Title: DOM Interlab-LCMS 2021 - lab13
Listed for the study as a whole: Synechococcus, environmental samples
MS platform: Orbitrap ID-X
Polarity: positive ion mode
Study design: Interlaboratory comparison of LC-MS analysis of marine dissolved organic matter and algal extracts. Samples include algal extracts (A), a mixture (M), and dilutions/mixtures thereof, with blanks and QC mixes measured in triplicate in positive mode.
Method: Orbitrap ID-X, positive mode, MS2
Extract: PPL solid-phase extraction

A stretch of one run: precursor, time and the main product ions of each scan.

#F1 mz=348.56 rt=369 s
348.56	999
316.50	405
317.51	69
124.24	63
348.60	35
348.52	28
348.49	20
298.48	18
199.24	17
288.42	17
304.53	15
173.54	15
330.53	13
317.43	13

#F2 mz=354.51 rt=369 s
354.58	999
354.63	427
354.51	138
337.46	133
354.56	125
319.47	87
319.43	81
336.48	74
337.50	65
291.41	65
231.33	64
322.45	64
217.30	58
277.38	54

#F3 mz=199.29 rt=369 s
139.21	999
121.18	666
93.16	567
111.19	410
167.24	295
55.07	247
97.16	183
83.17	179
55.11	142
149.21	119
74.17	104
199.38	95
95.18	93
79.13	85

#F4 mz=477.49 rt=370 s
277.25	999
477.50	749
97.11	319
477.70	160
150.22	155
477.66	91
278.25	90
477.74	82
173.54	41
477.61	40
169.20	36
125.13	34
445.60	30
460.62	30

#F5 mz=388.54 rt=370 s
388.63	999
353.47	611
388.60	575
325.45	348
307.42	304
371.50	293
353.51	264
293.39	252
321.42	241
275.36	239
335.44	237
335.48	228
339.44	196
311.42	184

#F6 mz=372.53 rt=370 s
372.62	999
337.46	671
372.59	658
355.49	475
319.43	318
277.38	311
291.41	298
309.44	286
323.43	251
305.40	235
217.30	213
259.35	212
337.50	206
231.33	198

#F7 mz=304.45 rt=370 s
182.30	999
304.46	709
82.15	119
150.24	70
105.14	68
183.30	35
108.19	30
119.17	26

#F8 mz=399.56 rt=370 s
365.49	999
383.51	679
365.52	637
337.46	572
347.49	485
347.46	418
319.43	415
305.40	373
382.53	362
351.46	358
319.47	341
383.55	329
364.51	318
323.43	296

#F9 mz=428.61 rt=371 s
393.54	999
411.57	673
393.51	594
375.52	571
411.54	468
347.49	406
365.49	327
361.49	324
333.46	288
379.48	280
347.46	270
315.44	263
329.46	254
365.52	252

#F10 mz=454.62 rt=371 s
419.55	999
437.58	927
419.59	832
454.62	795
454.66	577
391.53	552
437.62	536
401.56	492
359.47	447
373.50	377
373.53	366
405.52	347
173.54	327
377.50	324

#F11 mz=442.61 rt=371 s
407.54	999
425.57	715
407.57	603
379.51	438
389.54	411
361.49	389
389.51	377
442.61	364
393.51	334
347.46	333
375.48	266
425.60	257
329.43	216
301.41	213

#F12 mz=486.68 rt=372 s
453.62	999
453.59	824
435.60	681
393.51	526
407.54	486
435.56	483
421.53	464
471.65	460
421.57	443
454.59	354
403.54	353
407.57	349
425.57	344
417.57	338

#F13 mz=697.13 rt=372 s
89.15	999
133.22	827
680.09	402
697.13	316
177.29	261
681.09	208
87.13	159
173.54	76
131.20	58
221.36	57
175.27	52
134.22	51
90.15	36
283.46	35

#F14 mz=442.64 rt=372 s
407.54	999
407.57	744
425.57	552
389.55	512
393.51	411
425.60	405
389.51	364
361.49	356
347.46	351
379.51	324
442.61	314
375.48	280
442.64	271
361.52	247

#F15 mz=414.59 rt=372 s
381.53	999
381.50	827
363.50	716
399.52	533
335.48	508
353.47	495
335.44	489
349.47	437
321.41	413
363.47	407
303.42	402
399.56	392
367.47	389
349.44	378

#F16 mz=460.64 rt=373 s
425.57	999
407.54	664
365.48	546
379.51	490
393.51	485
397.54	452
407.57	448
460.69	445
460.66	433
425.60	425
460.73	384
411.54	382
347.46	352
443.59	349

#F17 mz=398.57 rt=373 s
363.50	999
381.53	797
398.58	539
381.50	458
317.45	438
345.48	435
335.48	398
363.47	380
303.42	359
398.54	341
335.44	291
275.40	267
285.39	259
257.37	258

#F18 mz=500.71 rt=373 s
467.62	999
467.65	662
449.59	620
435.56	599
421.57	534
407.54	529
449.63	517
453.59	490
468.62	437
389.51	426
403.54	402
485.65	363
467.58	340
417.53	318

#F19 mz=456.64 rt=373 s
456.65	999
421.57	747
439.60	523
403.54	426
375.52	383
389.51	302
361.49	299
343.46	288
421.60	275
393.54	253
407.54	241
403.57	220
421.53	210
315.43	186

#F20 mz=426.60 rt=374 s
391.53	999
409.56	720
426.60	508
373.50	438
363.50	416
426.64	356
391.56	341
345.48	322
331.45	307
377.50	289
426.67	274
359.47	262
285.39	260
408.57	210

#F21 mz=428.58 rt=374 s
393.54	999
393.51	622
411.57	552
375.52	551
411.54	462
347.49	403
365.49	384
333.46	334
428.58	318
333.43	314
329.46	308
361.49	299
379.48	292
301.41	269

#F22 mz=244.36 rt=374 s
212.30	999
184.28	734
124.20	236
156.26	149
244.45	98
152.22	85
244.41	80
81.15	51
244.38	51
84.16	32
244.34	31
173.55	31
109.17	28
244.36	27

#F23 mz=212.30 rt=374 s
184.28	999
124.20	665
212.30	469
212.34	374
156.26	321
194.31	265
152.26	253
89.04	229
81.15	223
152.22	174
166.29	173
212.37	134
177.27	127
212.35	117

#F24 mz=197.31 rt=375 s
179.28	999
99.14	753
151.26	686
93.16	619
133.23	566
137.23	419
137.20	395
95.14	390
91.14	361
197.31	328
71.12	320
109.17	280
81.15	250
119.20	217

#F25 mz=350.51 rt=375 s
350.58	999
350.54	377
350.51	270
350.62	224
333.46	134
350.47	125
319.45	115
229.32	102
245.36	96
287.41	94
173.54	90
332.52	88
231.33	86
318.45	85

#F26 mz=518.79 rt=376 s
117.17	999
103.14	517
518.79	253
161.24	126
483.63	108
501.75	92
173.55	88
465.60	83
405.52	78
87.13	74
518.72	74
465.64	72
437.58	64
133.22	60

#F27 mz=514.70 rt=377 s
481.65	999
463.62	778
449.59	557
481.61	456
499.67	438
482.65	434
173.54	425
403.54	390
431.56	370
463.66	360
464.62	354
421.53	353
435.60	353
417.57	334

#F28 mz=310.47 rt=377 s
310.47	999
310.55	975
246.36	838
278.41	748
310.51	533
218.33	448
250.36	359
275.40	308
293.43	308
310.44	283
190.31	247
278.38	240
161.26	165
177.27	162

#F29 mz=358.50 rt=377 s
358.59	999
358.56	501
323.43	339
323.47	238
341.46	216
305.44	190
295.41	153
277.38	148
263.35	147
309.40	132
281.38	129
235.33	111
173.54	110
341.50	106

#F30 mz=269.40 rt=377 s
165.25	999
123.20	252
205.33	197
269.37	194
209.29	177
187.30	176
251.38	163
233.35	124
111.15	114
121.22	111
101.16	108
147.23	106
269.41	103
237.31	101

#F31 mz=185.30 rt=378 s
149.24	999
107.19	523
167.27	450
121.22	268
125.22	267
93.16	258
79.13	240
131.22	232
81.15	213
109.17	173
105.17	135
91.14	99
55.11	66
97.20	65

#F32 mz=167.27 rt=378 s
149.24	999
107.19	815
79.13	520
167.27	435
109.17	421
93.16	391
131.22	338
81.15	325
121.22	312
105.17	238
125.22	172
91.14	172
55.07	88
85.04	87

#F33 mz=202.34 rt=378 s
167.27	999
149.24	874
107.19	335
185.30	252
121.22	186
131.22	160
125.22	143
93.16	119
79.13	94
81.15	82
109.17	79
105.17	74
91.14	45
55.07	28

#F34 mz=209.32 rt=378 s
209.25	999
85.04	638
209.32	474
149.24	393
93.16	339
177.19	296
209.29	291
149.21	257
209.36	253
107.19	238
135.21	238
121.22	236
181.27	210
168.21	204

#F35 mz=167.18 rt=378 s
149.24	999
107.19	834
79.13	530
109.17	441
167.27	429
93.16	390
131.22	350
121.22	301
81.15	296
105.17	237
125.22	182
91.14	179
85.04	142
55.07	95

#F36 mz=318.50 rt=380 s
318.50	999
318.52	577
318.56	499
282.49	337
259.40	191
248.41	128
283.40	117
264.46	83
255.38	71
223.32	68
205.29	66
251.34	66
202.32	57
177.27	53

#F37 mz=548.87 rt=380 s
117.17	999
89.15	427
133.22	369
548.80	251
548.76	205
548.87	205
531.83	174
531.73	163
495.68	160
177.29	156
513.70	150
161.24	131
477.65	121
495.64	114

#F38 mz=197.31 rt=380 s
179.28	999
197.31	903
133.23	637
107.19	536
137.23	497
135.25	411
119.20	400
93.16	368
91.14	333
161.26	333
55.07	330
151.26	292
137.20	272
105.17	239

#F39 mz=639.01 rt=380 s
147.19	999
95.11	317
191.26	291
585.91	159
77.08	144
145.21	137
173.54	123
551.83	123
189.28	121
121.15	116
638.99	106
638.92	101
638.90	96
595.86	95

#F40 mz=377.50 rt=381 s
377.62	999
158.22	952
377.59	664
377.54	488
220.29	182
348.43	164
345.49	139
377.50	132
360.48	128
330.40	120
346.45	102
360.50	92
173.54	76
359.51	66

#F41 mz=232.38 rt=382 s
232.44	999
155.26	249
232.40	184
232.36	132
189.30	112
232.33	101
97.20	97
201.26	94
106.07	88
101.12	75
173.54	74
151.26	71
119.20	59
197.31	59

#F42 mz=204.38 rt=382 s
169.25	999
204.38	833
109.17	372
137.20	331
81.15	291
141.23	228
204.30	213
187.28	127
155.22	117
99.18	115
127.20	92
91.14	87
175.31	84
204.34	84

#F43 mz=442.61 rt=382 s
407.54	999
425.57	602
407.57	590
389.55	406
379.51	393
389.51	376
361.49	372
425.60	350
442.61	346
393.51	326
375.48	306
347.46	305
361.52	243
365.49	223

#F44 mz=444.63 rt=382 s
409.55	999
391.53	575
427.58	524
377.50	424
363.50	409
395.53	374
349.47	355
381.53	335
331.45	325
444.68	243
359.47	236
303.42	236
345.48	234
409.59	231

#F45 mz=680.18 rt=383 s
680.19	999
662.16	264
663.16	137
322.57	99
209.37	80
435.77	75
114.20	74
548.96	68
228.39	46
341.58	39
339.61	34
173.54	34
549.97	28
566.99	27

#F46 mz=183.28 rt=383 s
119.20	999
137.23	780
91.14	695
109.21	659
95.18	648
67.12	557
93.16	474
123.20	422
109.17	375
81.15	356
183.25	247
114.08	241
165.25	232
95.14	219

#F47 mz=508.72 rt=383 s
508.76	999
277.25	709
491.68	433
508.72	392
473.65	368
491.65	342
508.69	302
477.62	271
473.62	263
492.68	228
173.55	228
490.66	227
459.59	224
427.56	216

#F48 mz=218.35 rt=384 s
201.31	999
218.41	926
137.23	638
119.20	510
218.38	312
183.28	288
218.30	244
218.37	188
95.18	166
109.21	153
218.33	145
155.26	134
177.15	125
91.14	118

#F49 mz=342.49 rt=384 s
270.47	999
300.53	765
72.15	630
309.44	520
171.32	511
327.47	358
146.26	299
199.34	296
177.33	285
291.41	278
263.39	256
277.38	222
281.42	217
202.36	207

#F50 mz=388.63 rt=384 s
388.63	999
353.47	96
325.45	81
388.60	73
353.51	67
293.39	63
371.50	57
321.42	56
307.42	53
339.44	45
335.48	42
265.37	41
335.44	41
311.42	37

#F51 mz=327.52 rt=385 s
327.52	999
141.18	348
309.49	339
277.44	206
111.14	199
145.24	179
171.22	171
97.11	167
173.23	157
249.41	148
241.36	129
123.24	126
235.38	120
119.20	119

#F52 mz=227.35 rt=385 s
113.17	999
191.30	640
91.14	555
209.32	434
109.17	407
163.27	379
145.24	288
57.09	285
95.14	250
99.14	186
227.35	169
149.24	168
85.15	160
135.21	158

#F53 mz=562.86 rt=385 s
117.17	999
103.14	544
562.86	230
161.24	114
173.55	105
545.82	81
147.21	72
89.15	71
87.13	70
133.22	66
103.18	55
118.17	48
562.76	45
173.54	43

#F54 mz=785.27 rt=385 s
133.22	999
89.15	928
173.54	678
177.29	391
785.27	372
769.23	368
768.22	333
87.13	251
131.20	133
785.13	87
353.57	71
570.26	70
306.21	65
309.50	62

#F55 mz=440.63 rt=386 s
405.56	999
423.59	794
440.63	530
387.53	483
359.50	357
440.66	357
423.55	348
377.53	336
345.48	334
405.52	309
391.53	284
440.59	283
373.50	271
422.60	235

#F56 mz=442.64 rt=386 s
407.54	999
407.57	835
425.57	651
389.54	508
425.60	491
379.51	459
361.49	400
347.46	395
393.51	378
389.51	370
442.64	368
375.48	356
361.52	319
347.49	309

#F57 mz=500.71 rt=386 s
465.64	999
465.60	918
447.61	774
466.64	528
419.59	509
433.54	504
483.67	472
387.53	448
483.63	428
405.56	385
405.52	377
437.58	371
401.56	367
433.58	366

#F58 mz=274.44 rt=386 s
239.37	999
193.31	794
113.17	571
221.34	518
111.19	453
211.34	388
101.16	388
111.15	386
257.39	337
175.29	286
151.26	206
203.31	152
147.26	143
109.17	129

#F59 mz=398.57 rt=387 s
363.50	999
381.53	839
317.45	509
335.48	443
345.48	413
398.57	410
303.42	383
187.28	356
398.54	351
398.63	347
381.50	324
331.45	312
257.37	260
335.44	251

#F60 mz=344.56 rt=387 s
344.56	999
300.53	420
177.33	173
202.36	139
309.44	73
301.53	52
344.53	52
162.29	49
327.47	47
229.41	42
214.37	39
291.41	39
249.36	34
263.39	33
